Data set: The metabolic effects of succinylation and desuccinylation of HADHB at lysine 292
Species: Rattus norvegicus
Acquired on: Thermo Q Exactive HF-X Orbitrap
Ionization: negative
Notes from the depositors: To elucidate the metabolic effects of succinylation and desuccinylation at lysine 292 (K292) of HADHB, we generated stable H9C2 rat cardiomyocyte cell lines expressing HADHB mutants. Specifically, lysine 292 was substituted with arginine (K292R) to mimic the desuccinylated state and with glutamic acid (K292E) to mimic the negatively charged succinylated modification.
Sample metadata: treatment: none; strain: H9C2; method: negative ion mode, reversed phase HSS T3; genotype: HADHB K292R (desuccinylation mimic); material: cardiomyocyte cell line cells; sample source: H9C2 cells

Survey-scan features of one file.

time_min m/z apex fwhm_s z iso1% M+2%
2.30 160.061 3.6e5 6 - - -
2.31 503.959 4.8e5 16 - - -
2.32 283.954 5.4e5 7 - - -
2.33 408.089 3.1e6 7 1 21 -
2.33 158.938 5.3e5 4 - - -
2.33 126.018 4.7e5 59 - - -
2.33 377.033 4.2e5 5 - - -
2.34 296.008 5.0e6 7 1 12 37
2.34 419.053 3.8e6 4 1 21 64
2.34 162.055 3.1e6 5 - - -
2.34 397.072 1.8e6 4 - - -
2.34 429.134 1.8e6 7 1 34 42
2.34 399.070 9.7e5 4 - - -
2.34 310.045 8.9e5 5 - - -
2.34 259.985 6.6e5 6 - - -
2.34 162.048 5.3e5 19 - - -
2.34 175.060 5.1e5 4 - - -
2.34 325.903 4.6e5 3 - - -
2.34 337.994 4.3e5 4 - - -
2.34 183.066 4.0e5 4 - - -
2.36 181.005 5.5e6 5 - - -
2.36 234.008 4.6e6 5 1 13 65
2.36 183.003 2.1e6 7 - - -
2.36 174.059 2.1e6 5 - - -
2.36 407.152 1.5e6 7 - - -
2.36 362.039 9.7e5 7 - - -
2.36 294.019 7.6e5 5 - - -
2.36 375.949 7.6e5 6 - - -
2.36 378.466 6.4e5 4 - - -
2.36 119.038 6.2e5 6 - - -
2.36 194.037 5.1e5 7 - - -
2.36 240.080 4.3e5 6 - - -
2.37 145.049 3.6e6 43 1 9 -
2.37 271.939 1.9e6 64 - - -
2.37 482.960 9.6e5 30 - - -
2.37 371.994 6.4e5 15 - - -
2.37 350.078 4.8e5 4 - - -
2.37 163.075 4.3e5 21 - - -
2.37 173.045 4.2e5 4 - - -
2.38 331.020 5.0e5 6 - - -
2.38 94.989 5.0e5 52 - - -
2.39 392.120 1.6e6 18 - - -
2.39 426.055 5.3e5 11 - - -
2.39 154.050 4.5e5 7 - - -
2.39 100.039 4.5e5 16 - - -
2.39 181.946 3.7e5 11 - - -
2.41 259.129 1.9e6 7 - - -
2.41 316.421 6.6e5 18 - - -
2.41 163.039 6.3e5 10 - - -
2.41 319.096 6.2e5 5 - - -
2.41 189.076 4.4e5 16 - - -
2.41 155.045 3.9e5 4 - - -
2.42 535.084 1.4e6 19 2 46 -
2.42 900.373 8.1e5 5 - - -
2.42 217.064 6.3e5 4 - - -
2.42 618.922 6.0e5 47 - - -
2.42 266.088 4.1e5 5 - - -
2.43 382.550 3.5e6 28 2 32 -
2.43 129.066 2.4e6 6 - - -
2.43 146.965 5.6e5 17 - - -
2.43 199.059 5.5e5 19 - - -
2.43 128.016 4.4e5 4 - - -
2.43 213.113 3.7e5 6 - - -
2.43 217.027 3.7e5 7 - - -
2.44 214.883 5.7e5 16 - - -
2.44 611.948 3.8e5 5 - - -
2.44 261.137 3.6e5 4 - - -
2.46 440.130 2.4e6 7 1 25 -
2.46 899.376 1.5e6 6 - - -
2.46 460.174 5.8e5 4 - - -
2.46 289.511 4.8e5 6 - - -
2.46 83.049 4.6e5 17 - - -
2.46 124.051 3.7e5 5 - - -
2.47 443.019 3.7e5 7 - - -
2.48 219.562 3.0e6 7 2 33 -
2.48 223.018 2.1e6 101 - - -
2.48 213.186 5.8e5 65 - - -
2.48 200.039 4.4e5 8 - - -
2.48 118.040 3.9e5 15 - - -
2.48 158.938 3.7e5 7 - - -
2.49 190.053 1.3e6 9 - - -
2.49 228.041 5.9e5 6 - - -
2.49 187.000 4.8e5 41 - - -
2.49 157.061 4.6e5 10 - - -
2.49 170.901 4.3e5 17 - - -
2.49 146.024 3.8e5 6 - - -
2.51 227.041 4.6e6 7 - - -
2.51 149.009 1.4e6 7 - - -
2.51 202.996 1.2e6 6 - - -
2.51 168.019 1.2e6 6 - - -
2.51 169.016 7.7e5 5 - - -
2.51 150.988 5.1e5 7 - - -
2.51 507.156 3.9e5 5 - - -
2.51 559.902 3.6e5 5 - - -
2.52 171.012 2.2e6 7 - - -
2.52 283.954 5.9e5 6 - - -
2.52 271.448 5.2e5 19 - - -
2.52 370.580 5.1e5 11 - - -
2.52 282.955 4.8e5 10 - - -
2.52 183.065 4.8e5 8 - - -
2.52 194.037 3.8e5 5 - - -
2.53 162.838 2.8e6 95 - - -
2.53 260.976 1.2e6 45 - - -
2.53 147.065 3.6e5 8 - - -
2.54 252.087 5.2e5 6 - - -
2.54 255.822 5.1e5 18 - - -
2.54 213.149 4.2e5 13 - - -
2.56 127.039 1.9e6 44 - - -
2.56 293.113 5.1e5 5 - - -
2.56 141.029 4.8e5 10 - - -
2.56 331.018 4.4e5 6 - - -
2.56 196.894 4.1e5 50 - - -
2.57 784.146 1.4e6 7 1 40 -
2.57 126.030 4.6e5 62 - - -
2.57 85.003 4.3e5 26 - - -
2.58 187.061 7.4e5 45 - - -
2.58 194.955 4.2e5 21 - - -
2.58 203.056 4.1e5 26 - - -
2.59 391.570 1.2e6 8 - - -
2.59 85.065 7.1e5 20 - - -
2.59 236.970 4.7e5 7 - - -
2.59 257.819 4.4e5 15 - - -
2.59 136.917 4.4e5 54 - - -
2.59 215.198 3.9e5 10 - - -
2.61 112.051 5.5e6 336 - - -
2.61 106.040 3.7e6 6 - - -
2.61 211.058 3.7e6 8 - - -
2.61 187.014 2.0e6 17 - - -
2.61 134.864 1.6e6 102 - - -
2.61 249.014 1.5e6 9 - - -
2.61 107.024 9.1e5 12 - - -
2.61 82.029 7.5e5 9 - - -
2.61 111.044 7.2e5 23 - - -
2.61 189.011 6.7e5 17 - - -
2.61 158.126 6.0e5 13 - - -
2.61 209.989 4.7e5 9 - - -
2.61 124.051 4.2e5 53 - - -
2.61 110.898 4.0e5 24 - - -
2.62 101.060 3.6e6 10 - - -
2.62 118.968 2.1e6 102 - - -
2.62 297.945 5.8e5 38 - - -
2.62 138.134 5.0e5 24 - - -
2.62 227.030 4.7e5 5 - - -
2.62 144.044 4.0e5 36 - - -
2.62 144.074 3.9e5 8 - - -
2.63 129.063 3.0e6 7 - - -
2.63 434.131 2.8e6 9 1 23 -
2.63 129.066 2.4e6 8 - - -
2.63 390.562 1.4e6 8 2 40 -
2.63 129.071 8.7e5 12 - - -
2.63 240.080 5.3e5 38 - - -
2.63 179.013 4.7e5 57 - - -
2.63 154.050 4.5e5 16 - - -
2.64 116.971 5.4e6 103 - - -
2.64 305.022 8.0e5 26 - - -
2.64 153.022 8.0e5 11 - - -
2.64 273.055 5.3e5 5 - - -
2.64 782.133 5.3e5 9 - - -
2.64 143.020 4.3e5 79 - - -
2.64 194.037 3.8e5 11 - - -
2.64 197.082 3.6e5 7 - - -
2.66 394.058 1.1e6 6 - - -
2.66 607.294 6.4e5 5 - - -
2.66 386.113 6.3e5 3 - - -
2.66 314.979 5.5e5 14 - - -
2.66 426.144 5.0e5 4 - - -
2.66 154.918 4.7e5 12 - - -
2.67 198.975 5.3e5 41 - - -
2.67 415.533 4.6e5 7 - - -
2.67 149.076 3.9e5 29 - - -
2.67 150.055 3.5e5 19 - - -
2.68 296.082 3.7e6 5 1 13 -
2.68 577.278 1.0e6 6 - - -
2.68 112.998 7.0e5 63 - - -
2.68 359.077 4.8e5 4 - - -
2.68 107.035 4.5e5 8 - - -
2.68 430.009 3.8e5 6 - - -
2.68 156.029 3.7e5 23 - - -
2.70 168.066 3.7e5 29 - - -
2.70 252.906 3.6e5 7 - - -
2.71 404.056 1.7e6 17 - - -
2.71 236.931 6.9e5 15 - - -
2.71 523.943 4.5e5 13 - - -
2.71 548.957 4.1e5 12 - - -
2.71 214.883 3.9e5 26 - - -
2.71 158.045 3.6e5 8 - - -
2.72 171.027 1.5e6 105 - - -
2.72 298.930 5.0e5 36 - - -
2.72 258.913 4.1e5 11 - - -
2.72 125.096 3.6e5 8 - - -
2.73 188.092 9.9e5 4 - - -
2.73 182.045 4.2e5 17 - - -
2.74 124.039 1.6e6 109 - - -
2.74 138.055 1.5e6 6 - - -
2.74 218.103 1.2e6 14 - - -
2.74 219.107 1.1e6 6 - - -
2.74 385.154 1.0e6 7 - - -
2.74 529.948 4.0e5 9 - - -
2.74 149.060 3.9e5 40 - - -
2.74 199.061 3.9e5 13 - - -
